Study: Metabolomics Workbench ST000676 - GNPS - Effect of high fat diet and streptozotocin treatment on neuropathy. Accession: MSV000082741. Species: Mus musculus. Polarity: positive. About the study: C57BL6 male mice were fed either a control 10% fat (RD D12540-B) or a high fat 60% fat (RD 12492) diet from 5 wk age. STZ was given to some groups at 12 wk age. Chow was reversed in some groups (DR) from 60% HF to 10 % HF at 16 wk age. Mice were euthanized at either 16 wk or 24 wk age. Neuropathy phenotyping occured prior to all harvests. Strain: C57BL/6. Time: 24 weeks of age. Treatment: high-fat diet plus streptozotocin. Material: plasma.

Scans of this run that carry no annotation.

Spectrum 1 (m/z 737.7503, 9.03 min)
59.0627(88), 88.1128(214), 432.2836(43), 579.5344(129), 632.6404(135), 650.6439(65)
702.5761(227), 720.5237(351), 720.5938(97), 737.7540(999)

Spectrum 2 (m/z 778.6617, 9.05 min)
221.0481(115), 237.0421(38), 461.2938(49), 473.3297(235), 491.3380(30), 617.1802(133)
725.6073(69), 743.6204(935), 761.6397(128), 778.6595(999)

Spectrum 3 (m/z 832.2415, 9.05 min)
221.0846(32), 281.0518(48), 341.0173(19), 355.0693(183), 415.0358(17), 429.0917(27)
503.1069(30), 649.5172(30), 773.5080(42), 832.2458(999)

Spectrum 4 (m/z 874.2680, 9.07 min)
59.0617(36), 184.0726(187), 786.6055(31), 787.5986(59), 787.6351(18), 814.1161(16)
843.9720(10), 871.9186(30), 874.2726(999)

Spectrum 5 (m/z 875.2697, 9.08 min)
59.0624(31), 184.0717(216), 185.0781(12), 786.6122(11), 787.5752(15), 788.5903(11)
788.6164(59), 815.3892(10), 872.9501(15), 875.2676(999)

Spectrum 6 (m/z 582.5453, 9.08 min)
281.2487(237), 301.1413(194), 302.1433(195), 302.1641(57), 303.1449(220), 309.2791(924)
337.3076(309), 565.5194(143), 565.5584(107), 582.5510(999)

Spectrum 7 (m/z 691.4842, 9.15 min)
301.1411(319), 413.2670(999)

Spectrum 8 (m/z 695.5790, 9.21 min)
327.2359(40), 369.3516(368), 580.5398(866), 695.5759(999)

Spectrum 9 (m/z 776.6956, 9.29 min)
88.1119(143), 102.0920(17), 119.0262(33), 360.3469(54), 640.6306(572), 675.6675(107)
759.7227(27), 759.7492(21), 776.6861(999)

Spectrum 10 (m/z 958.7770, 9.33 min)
301.1409(266), 680.6226(999), 958.7759(322)

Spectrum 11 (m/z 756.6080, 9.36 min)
184.0733(24), 337.2430(121), 355.2477(20), 369.3562(17), 397.2918(23), 416.2980(16)
641.5650(14), 696.5894(254), 715.4597(10), 756.6071(999)

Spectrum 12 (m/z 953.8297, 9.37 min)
205.0845(111), 279.1613(580), 360.3447(78), 622.3002(125), 640.6343(999), 675.6331(107)
675.6741(563), 846.5436(174), 846.5652(127), 893.6224(124)

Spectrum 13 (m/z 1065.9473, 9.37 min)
310.3098(241), 391.2858(636), 640.6268(453), 641.5823(284), 641.6068(173), 658.6495(48)
675.6671(243), 680.6079(49), 1048.8782(999), 1065.9628(201)

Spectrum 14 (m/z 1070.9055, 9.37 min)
413.2678(447), 663.4541(28), 680.6234(447), 1070.8898(999)

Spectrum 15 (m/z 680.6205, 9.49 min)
277.2160(70), 295.2268(206), 369.3524(523), 495.2689(26), 551.3281(34), 607.3945(55)
663.4556(184), 663.5735(382), 680.6231(999)

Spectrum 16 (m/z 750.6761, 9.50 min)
88.1126(206), 617.1768(8), 750.6781(999)

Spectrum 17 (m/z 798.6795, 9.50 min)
149.0221(144), 167.0341(52), 279.1612(79), 391.2837(999), 408.3094(34), 780.5575(40)

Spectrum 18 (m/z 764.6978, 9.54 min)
102.1270(342), 340.2823(40), 369.3494(62), 493.4222(52), 579.5339(999), 616.1793(109)
617.1808(857), 663.4584(46), 682.6385(55), 702.6037(47)

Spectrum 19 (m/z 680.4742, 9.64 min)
369.3513(154), 439.2038(31), 495.2684(144), 551.3286(158), 607.3937(239), 620.2014(46)
663.4519(999)

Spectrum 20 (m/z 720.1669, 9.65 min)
521.1393(64), 579.5370(52), 616.1687(279), 618.1766(106), 660.1422(896), 678.1581(162)
720.1663(999)

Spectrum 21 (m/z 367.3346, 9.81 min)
88.1126(999), 89.1157(331), 322.3120(30), 367.3368(71)

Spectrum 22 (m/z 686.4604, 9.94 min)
149.0234(191), 167.0328(60), 205.0861(53), 279.1584(328), 370.3547(39), 391.2836(999)
408.3148(32), 686.4655(40)

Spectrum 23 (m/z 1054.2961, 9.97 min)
184.0717(184), 185.0738(34), 221.0836(26), 281.0507(40), 355.0698(116), 429.0920(72)
503.1124(46), 577.1151(13), 770.6779(38), 1054.3025(999)

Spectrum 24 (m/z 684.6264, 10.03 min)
287.2779(23), 369.3539(580), 387.3625(29), 428.3648(109), 439.3816(73), 467.4066(99)
639.1478(39), 649.5995(113), 667.6036(43), 684.6277(999)

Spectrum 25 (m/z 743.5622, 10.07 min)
507.3897(130), 518.4077(108), 547.4075(122), 563.4088(94), 577.8595(117), 578.8540(167)
579.8529(127), 587.4339(189), 603.4439(125), 743.5640(999)

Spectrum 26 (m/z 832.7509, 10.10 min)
535.4706(118), 547.4733(47), 559.4739(89), 561.4860(130), 563.5001(27), 573.4858(110)
575.5021(75), 577.5236(31), 815.7122(30), 832.7423(999)

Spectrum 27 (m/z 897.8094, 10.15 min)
575.5040(245), 576.5095(441), 597.4891(308), 598.4926(619), 599.5054(430), 600.5082(814)
601.5201(436), 602.5234(818), 624.5054(197), 880.7516(999)

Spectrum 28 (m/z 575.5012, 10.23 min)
149.0224(172), 150.0264(50), 205.0858(130), 206.0894(71), 279.1584(265), 280.1620(305)
575.5052(999)

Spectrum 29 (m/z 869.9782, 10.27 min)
184.0698(160), 571.4754(142), 588.5710(96), 588.5967(144), 782.5525(999), 782.6038(111)
811.5677(113), 811.5905(141), 811.6361(735), 813.6438(226)

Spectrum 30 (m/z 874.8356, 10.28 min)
574.4919(324), 575.5004(633), 576.5072(942), 577.5103(999), 599.5043(229), 600.5079(722)
601.5110(854), 602.5233(242), 603.5264(307), 857.7516(896)

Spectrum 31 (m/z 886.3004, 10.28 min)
577.5133(20), 580.8327(51), 581.8336(431), 582.8302(21), 582.8514(19), 601.5151(18)
613.8906(299), 867.8406(76), 868.8414(22), 886.2994(999)

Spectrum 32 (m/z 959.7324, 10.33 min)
877.7288(999), 901.7317(37), 959.7324(665)

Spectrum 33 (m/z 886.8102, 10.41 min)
575.5048(76), 587.5021(564), 589.5189(999), 591.5344(188), 599.5043(488), 601.5192(492)
603.5342(69), 613.5171(119), 868.8460(302), 869.7582(417)

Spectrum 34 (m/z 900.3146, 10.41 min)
577.5186(476), 578.5237(999), 579.5262(337), 600.5082(220), 601.5193(527), 603.5346(214)
626.5200(294), 627.5278(105), 882.7601(237), 883.7644(231)

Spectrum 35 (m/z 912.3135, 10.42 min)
607.8526(184), 608.8606(186), 609.8673(169), 610.8763(90), 611.8867(104), 612.8890(76)
613.8913(23), 615.5452(34), 895.7920(17), 912.3177(999)

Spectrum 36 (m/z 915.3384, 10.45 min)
609.8679(142), 610.8724(694), 611.8790(706), 612.8849(574), 613.8917(316), 614.8965(54)
912.4104(31), 915.3339(999)

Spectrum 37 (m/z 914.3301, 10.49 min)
608.8632(68), 609.8688(504), 610.8746(553), 611.8809(463), 612.8871(294), 613.8951(135)
614.8967(21), 911.4021(23), 914.3291(999)

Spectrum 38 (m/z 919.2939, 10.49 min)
612.8890(138), 613.8919(804), 614.8955(999), 615.9034(207), 916.4252(41)

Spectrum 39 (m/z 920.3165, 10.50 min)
612.8845(33), 613.8938(433), 614.8962(914), 615.8995(999), 616.9037(70)

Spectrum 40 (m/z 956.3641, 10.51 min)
59.0625(40), 577.5340(13), 673.5026(16), 896.2992(11), 956.3626(999)

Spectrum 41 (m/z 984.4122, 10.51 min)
88.1124(103), 89.1164(6), 102.1285(29), 984.4102(999)

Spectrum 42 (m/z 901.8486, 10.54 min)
577.5182(145), 578.5241(238), 599.5034(140), 600.5076(255), 601.5208(537), 602.5240(999)
603.5360(379), 604.5392(712), 628.5389(250), 884.7827(472)

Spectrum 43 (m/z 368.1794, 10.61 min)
88.1120(999), 89.1151(417), 90.1204(99), 102.0963(42), 199.9642(31), 280.0960(37)
351.2419(33)

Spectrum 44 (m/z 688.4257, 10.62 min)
327.2437(42), 343.0114(43), 369.3511(999), 391.2731(34), 393.2961(138), 483.3562(38)

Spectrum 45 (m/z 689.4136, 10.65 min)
369.3513(999), 370.3564(348), 393.2841(46), 591.4998(109), 629.2809(38), 672.4842(41)
673.5679(32)

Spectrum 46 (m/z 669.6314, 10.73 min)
369.3520(248), 370.3557(838), 371.3591(999), 372.3615(474), 669.6304(769)

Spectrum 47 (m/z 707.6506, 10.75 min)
59.0624(999), 383.3687(280), 384.3722(914), 385.3801(932), 386.3741(316), 386.3935(43)
630.5441(33), 690.5369(35), 690.6111(87), 690.6408(35)

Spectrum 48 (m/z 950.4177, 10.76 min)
301.1388(15), 605.5529(10), 613.8919(142), 614.8984(12), 644.9356(23), 645.9508(304)
646.9546(25), 950.4116(999)

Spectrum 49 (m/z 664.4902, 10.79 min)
369.3513(999), 495.2735(37), 496.2678(71), 552.3309(90), 608.3984(215), 629.5182(68)
629.5505(160), 646.5494(35), 647.5475(146), 647.6827(34)

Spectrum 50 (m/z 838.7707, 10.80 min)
184.0711(233), 537.4922(162), 551.5052(950), 565.5227(747), 579.5322(458), 761.5073(926)
773.5425(999), 791.5570(705), 803.6040(189), 821.6064(170)

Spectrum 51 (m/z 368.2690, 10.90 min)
88.1125(999), 89.1151(403), 90.1187(72), 323.3163(78), 368.2701(524)

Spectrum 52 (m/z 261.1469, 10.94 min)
98.9741(999), 99.9725(151), 139.9976(268), 142.0356(270), 156.9875(379), 159.9939(191)
160.0409(430), 200.0605(107), 201.0610(429), 201.0790(214)

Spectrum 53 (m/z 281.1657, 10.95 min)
121.0270(42), 123.0321(40), 149.0222(531), 150.0258(856), 151.0275(999), 205.0840(36)
206.0878(76), 207.0912(177), 281.1636(275)

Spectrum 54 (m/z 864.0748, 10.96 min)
563.5389(587), 564.5441(999), 578.5246(96), 589.5455(50), 589.5675(47), 590.5576(286)
592.5825(72), 603.5500(48), 604.5425(131), 846.8043(321)

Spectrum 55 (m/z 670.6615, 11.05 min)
369.3506(423), 370.3559(999), 371.3595(680)

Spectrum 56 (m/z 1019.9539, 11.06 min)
369.3514(303), 737.6938(25), 937.8248(93), 1019.9559(999)

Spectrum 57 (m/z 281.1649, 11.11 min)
121.0276(43), 149.0224(529), 150.0259(853), 151.0277(999), 205.0863(33), 206.0897(63)
207.0900(175), 281.1643(215)

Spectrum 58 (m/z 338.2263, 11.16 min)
59.0628(545), 60.0644(149), 60.0833(278), 88.1127(68), 135.1129(42), 149.0238(60)
187.9984(36), 255.1511(42), 279.1612(169), 338.2260(999)

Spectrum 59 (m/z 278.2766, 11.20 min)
98.9752(42), 121.0275(45), 149.0224(999), 158.0117(108), 205.0855(144)

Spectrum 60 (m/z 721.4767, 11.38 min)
451.2216(32), 522.1454(7), 580.5405(16), 617.1705(16), 618.1806(6), 660.1496(15)
661.1501(114), 679.1326(8), 679.1599(20), 721.4800(999)

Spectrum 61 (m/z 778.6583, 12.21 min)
221.0474(112), 237.0434(32), 461.2939(44), 473.3307(198), 491.3404(43), 617.1808(53)
725.6135(75), 743.6239(797), 761.6334(147), 778.6602(999)

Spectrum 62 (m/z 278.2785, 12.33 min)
98.9751(35), 121.0279(36), 149.0225(999), 158.0113(92), 205.0855(174)
